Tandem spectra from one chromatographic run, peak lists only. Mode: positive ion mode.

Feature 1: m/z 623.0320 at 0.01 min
289.937 5
290.927 4
291.940 5
329.957 6
331.955 14
351.962 11
352.941 4
393.971 25
411.979 4
413.976 15
415.971 14
455.989 20
475.997 26
477.989 42
478.981 5
540.006 100
541.011 13
558.016 33
559.018 5
623.031 93

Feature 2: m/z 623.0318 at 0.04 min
245.934 4
269.937 5
287.946 5
289.944 7
291.941 4
311.944 5
331.955 15
333.946 5
351.957 9
353.960 5
373.964 5
393.970 26
395.967 5
413.977 15
415.974 14
455.984 22
457.982 8
475.994 24
477.989 40
478.989 5
540.007 95
541.010 12
558.017 39
623.032 100

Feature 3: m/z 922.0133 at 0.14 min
301.141 100
302.148 27
303.145 5
643.988 5
922.012 49

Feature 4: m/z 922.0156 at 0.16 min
301.141 100
302.139 16
342.159 6
643.995 12
922.020 50

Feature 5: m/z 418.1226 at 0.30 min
113.022 13
125.014 51
127.011 17
138.995 47
140.992 19
141.015 18
142.071 8
143.081 8
151.032 6
153.067 9
154.079 5
159.029 8
163.031 19
165.034 7
177.045 26
179.005 5
179.059 79
180.063 18
181.059 19
184.072 9
189.043 18
195.057 9
197.051 6
205.036 15
206.046 6
207.057 100
208.057 9
209.055 26
222.070 6
223.052 17
224.060 6
225.046 9
225.066 12
240.077 11
258.110 6
327.077 10

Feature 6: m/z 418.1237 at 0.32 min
95.016 5
125.013 58
127.012 15
138.995 44
140.994 12
141.015 23
142.079 8
151.034 7
153.067 9
159.031 6
163.031 24
165.023 7
170.077 9
177.047 29
179.063 69
180.055 8
181.013 9
181.059 20
184.072 7
189.045 11
193.056 5
195.041 7
197.053 7
205.043 24
206.050 10
207.057 100
208.060 13
209.054 31
222.069 7
223.049 20
224.061 7
225.025 8
225.069 15
240.078 19
242.077 6
327.064 7

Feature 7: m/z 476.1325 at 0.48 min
125.012 43
126.018 8
127.011 20
131.033 7
138.992 34
140.991 15
141.017 20
142.019 5
151.025 7
153.028 5
153.074 7
154.068 4
159.023 5
163.037 12
164.037 5
165.046 7
166.052 4
179.061 100
180.063 14
181.062 14
189.048 13
207.058 76
208.058 17
209.037 13
209.059 27
210.062 9
225.066 13
227.050 6
234.068 5
243.108 6

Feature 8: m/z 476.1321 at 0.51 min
125.014 49
126.008 5
126.992 7
127.011 7
131.037 7
138.992 46
141.016 19
152.032 4
153.059 7
163.034 7
165.043 5
179.062 100
180.066 12
181.060 19
189.045 15
207.058 81
208.058 9
209.049 15
225.070 8
226.072 6
227.058 5

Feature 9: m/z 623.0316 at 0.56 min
269.936 5
287.948 4
289.943 8
290.929 5
291.935 4
329.956 5
331.955 11
333.947 4
351.960 8
352.944 4
353.949 5
373.960 5
391.976 6
393.970 27
395.967 5
413.977 14
415.973 14
455.986 21
457.985 7
475.989 22
477.991 39
478.994 5
540.007 100
541.008 14
558.018 38
623.032 94

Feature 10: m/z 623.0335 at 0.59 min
245.936 4
269.939 6
287.948 6
289.945 9
290.927 6
291.939 5
331.955 13
333.950 6
351.960 10
353.956 7
373.960 5
391.974 4
393.968 21
413.978 13
415.974 15
455.987 19
457.983 8
475.990 23
477.990 38
478.984 4
540.007 100
541.008 9
558.017 34
559.024 4
623.032 96

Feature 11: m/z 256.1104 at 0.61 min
98.983 4
104.106 20
124.973 8
125.015 100
127.011 32
137.012 7
138.994 40
140.988 11
141.007 13
142.079 13
143.002 5
143.087 8
144.095 9
151.016 13
152.015 4
152.063 11
153.032 7
153.066 36
154.075 13
163.032 16
165.041 7
167.114 4
168.040 4
177.048 9
179.048 9
179.070 12
181.048 11
184.071 19
189.047 26
195.114 10
207.054 10
209.047 8
254.161 4

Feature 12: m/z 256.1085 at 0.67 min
104.108 7
125.015 100
126.019 5
127.011 31
130.080 5
138.993 30
140.995 6
141.009 8
142.079 9
151.035 8
152.064 9
153.070 27
154.078 29
155.052 5
155.082 6
163.029 15
165.011 4
165.042 6
169.072 4
177.047 13
179.023 4
179.055 11
181.041 12
183.042 4
184.078 7
189.043 14
191.047 5
195.112 6
207.018 4
207.059 9

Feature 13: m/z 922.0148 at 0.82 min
299.120 5
301.140 100
302.145 9
303.124 6
319.149 6
344.181 4
644.009 7
922.017 55

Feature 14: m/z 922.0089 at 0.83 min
301.139 100
302.107 6
302.146 24
420.958 5
492.123 5
580.733 5
643.973 9
644.024 7
922.016 95

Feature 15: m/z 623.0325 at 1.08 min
125.990 5
204.974 4
269.939 5
287.945 5
289.941 8
290.924 5
291.941 5
331.953 17
333.950 6
351.961 10
353.958 4
354.939 4
373.966 7
391.976 4
393.969 24
395.964 5
413.976 18
415.971 17
455.988 24
457.982 8
475.994 25
477.989 44
478.991 4
540.005 100
541.014 14
558.018 36
623.032 98

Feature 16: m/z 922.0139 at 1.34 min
301.076 7
301.142 100
302.111 9
302.136 16
342.042 5
644.017 7
866.873 5
922.021 76

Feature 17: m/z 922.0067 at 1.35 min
301.139 100
302.142 28
342.149 6
643.910 5
643.981 6
644.018 8
645.015 5
922.015 48

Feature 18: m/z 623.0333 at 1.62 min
125.991 4
204.974 4
269.937 5
287.940 5
289.943 7
291.939 4
331.954 14
333.948 4
351.961 12
353.954 5
373.967 6
393.970 25
395.968 5
413.977 17
415.976 15
455.988 23
457.983 7
475.990 21
477.991 39
478.984 5
540.007 100
541.009 14
558.012 37
559.020 5
623.032 93

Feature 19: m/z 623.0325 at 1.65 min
125.990 7
269.938 5
289.946 7
290.929 7
291.940 4
329.960 6
331.956 13
349.966 5
351.959 9
353.956 4
373.963 4
393.971 28
395.970 4
413.977 17
415.971 16
455.988 20
457.985 7
475.995 27
477.990 41
478.986 5
540.007 100
541.005 12
558.016 37
559.012 5
623.032 93

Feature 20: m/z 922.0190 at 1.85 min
301.134 100
302.148 23
342.181 5
643.986 15
922.016 66

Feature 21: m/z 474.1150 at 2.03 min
113.019 5
131.031 5
139.007 6
141.018 6
141.072 7
142.077 16
163.031 28
164.980 6
165.015 4
169.065 6
170.071 5
177.045 62
179.031 27
180.019 6
181.042 18
183.040 9
187.037 6
193.042 9
205.041 34
206.042 8
207.037 19
223.052 100
224.056 8
225.043 14

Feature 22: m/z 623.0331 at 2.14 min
245.937 4
269.940 5
289.941 9
291.937 5
331.954 13
351.961 10
353.953 7
373.965 5
391.977 5
393.968 24
395.966 4
413.977 15
415.969 13
455.986 22
457.982 8
475.994 22
477.988 38
478.983 5
540.007 100
541.007 12
558.018 30
623.033 90

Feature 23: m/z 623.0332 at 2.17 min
125.990 4
269.938 4
287.944 5
289.946 7
291.941 4
329.955 5
331.952 12
349.965 4
351.960 12
352.944 6
353.955 6
373.963 6
393.972 26
413.977 15
415.972 16
455.987 19
457.977 6
475.993 27
477.989 46
540.005 100
541.006 12
558.016 32
623.030 96

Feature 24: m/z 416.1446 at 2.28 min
113.021 14
125.013 36
127.010 16
138.997 5
141.006 27
143.006 9
159.029 7
163.028 9
177.041 5
191.062 48
192.064 6
193.060 14
209.073 100
210.070 13
211.068 13
212.078 5

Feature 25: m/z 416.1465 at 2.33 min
113.020 8
125.015 60
127.003 8
131.035 4
141.011 43
143.005 8
159.029 8
163.030 6
165.044 5
191.061 60
192.063 6
193.059 18
209.073 100
210.078 10
211.070 28

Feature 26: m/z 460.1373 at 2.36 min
113.013 9
125.013 33
126.013 7
126.991 5
127.009 14
140.993 12
141.012 45
142.012 7
143.006 14
152.036 5
158.040 6
165.025 9
190.980 6
191.023 7
191.058 58
192.062 8
196.078 5
209.072 100
210.071 10
211.072 20
212.054 6
216.057 13
223.045 5

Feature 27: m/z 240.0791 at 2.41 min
115.054 7
116.044 5
125.018 18
130.075 6
132.058 6
141.008 100
142.012 16
143.006 38
145.063 8
146.061 8
149.006 7
157.004 5
167.019 6
171.040 6
175.115 6
179.027 5
181.005 6
181.040 11
187.969 6
188.082 9
195.054 10

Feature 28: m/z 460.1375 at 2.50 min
125.014 31
127.014 15
141.012 56
143.007 20
159.031 5
160.088 4
163.029 5
165.028 6
165.048 5
191.023 6
191.059 43
192.062 8
193.056 7
209.073 100
210.078 14
211.069 21
439.837 4

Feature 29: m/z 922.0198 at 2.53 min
301.074 100
301.143 29
302.079 16
302.122 6
302.146 8
303.066 9
644.007 4
922.018 29

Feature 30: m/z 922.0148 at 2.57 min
226.025 6
301.073 100
301.143 23
302.072 15
302.149 5
303.075 5
922.019 38

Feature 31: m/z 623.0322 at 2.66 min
269.936 5
287.952 4
289.943 9
290.921 5
291.940 5
292.924 5
311.949 5
329.960 5
331.953 15
333.948 6
349.963 4
351.961 10
373.962 5
391.976 5
393.967 26
395.970 5
411.977 4
413.978 16
415.969 17
455.990 25
457.985 10
475.993 22
477.990 39
478.992 6
540.007 100
541.012 11
557.935 4
558.017 38
559.016 4
623.031 95

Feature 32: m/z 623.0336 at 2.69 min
287.944 8
289.944 10
290.924 6
291.938 6
292.925 4
311.949 4
329.956 5
331.951 15
333.951 7
351.963 9
353.943 7
393.971 23
395.971 4
413.975 17
415.974 16
455.986 23
457.978 8
475.995 21
477.990 42
478.983 5
540.005 100
541.008 13
558.019 36
559.016 5
623.033 94

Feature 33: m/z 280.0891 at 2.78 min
108.044 16
124.062 5
124.088 34
149.024 100
150.027 10
156.010 36
186.028 5
204.043 63
205.044 7
213.112 9

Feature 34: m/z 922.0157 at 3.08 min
301.058 9
301.142 100
302.144 20
303.156 7
312.785 5
440.125 6
644.024 7
922.007 84

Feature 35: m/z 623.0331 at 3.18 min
125.992 5
204.975 5
245.938 5
287.947 4
289.940 8
291.941 4
329.957 5
331.953 13
351.960 11
353.957 7
373.961 6
393.969 25
395.970 6
413.978 17
415.974 17
455.987 23
457.987 8
475.993 27
477.988 42
540.006 100
541.008 14
558.016 32
559.025 5
623.032 89

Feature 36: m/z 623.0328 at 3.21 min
204.974 4
245.938 4
267.941 5
269.938 6
287.946 5
289.945 9
290.925 6
291.938 6
311.948 5
329.955 5
331.954 15
333.949 5
351.961 10
352.945 4
353.953 5
393.972 25
413.977 16
415.973 14
416.961 4
455.988 28
457.986 9
475.993 23
477.989 40
478.983 6
539.887 5
540.005 100
541.014 13
558.015 34
559.016 4
623.033 84

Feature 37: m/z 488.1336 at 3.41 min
116.068 6
125.015 7
138.999 10
139.017 8
142.079 26
163.028 34
164.025 10
165.011 11
169.077 8
170.074 8
177.043 69
178.044 9
179.024 23
179.043 18
181.030 11
183.016 6
192.072 6
193.034 11
195.052 11
205.041 72
207.037 14
209.064 6
210.039 7
220.051 43
221.028 6
223.051 100
224.057 13
225.021 8
225.045 18
248.050 7
267.027 6
268.056 8
301.139 8
313.058 6
337.055 8
341.034 6

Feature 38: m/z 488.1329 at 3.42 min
128.061 7
131.034 6
137.010 7
138.997 6
141.064 7
142.056 5
142.076 28
143.077 7
152.064 9
163.029 32
165.029 14
169.050 5
170.074 13
177.046 69
178.053 13
179.033 32
181.040 18
187.031 7
189.021 4
193.047 4
195.056 9
197.050 5
205.045 45
206.042 8
207.042 11
208.035 5
220.063 6
223.051 100
224.055 6
225.047 22
276.080 5

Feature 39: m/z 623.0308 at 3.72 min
204.974 5
287.953 5
289.941 7
291.937 5
331.953 12
351.958 7
353.958 8
393.970 24
413.974 12
415.975 14
455.988 19
457.980 5
475.993 22
477.989 31
540.006 100
541.007 11
558.015 32
623.033 88

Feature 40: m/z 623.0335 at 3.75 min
269.934 5
287.949 8
289.944 8
290.930 5
331.953 15
333.951 4
351.959 12
352.946 4
353.956 4
373.962 5
393.970 24
395.972 6
413.975 16
415.973 17
455.991 27
457.987 5
475.993 23
477.988 40
478.978 5
540.007 100
541.011 11
558.019 34
623.032 99

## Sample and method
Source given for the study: animalia
Mass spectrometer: maXis
Preparation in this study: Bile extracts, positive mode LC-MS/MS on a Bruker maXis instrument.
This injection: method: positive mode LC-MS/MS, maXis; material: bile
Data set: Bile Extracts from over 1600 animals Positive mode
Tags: Bile Acids, Animals, Bile Salts
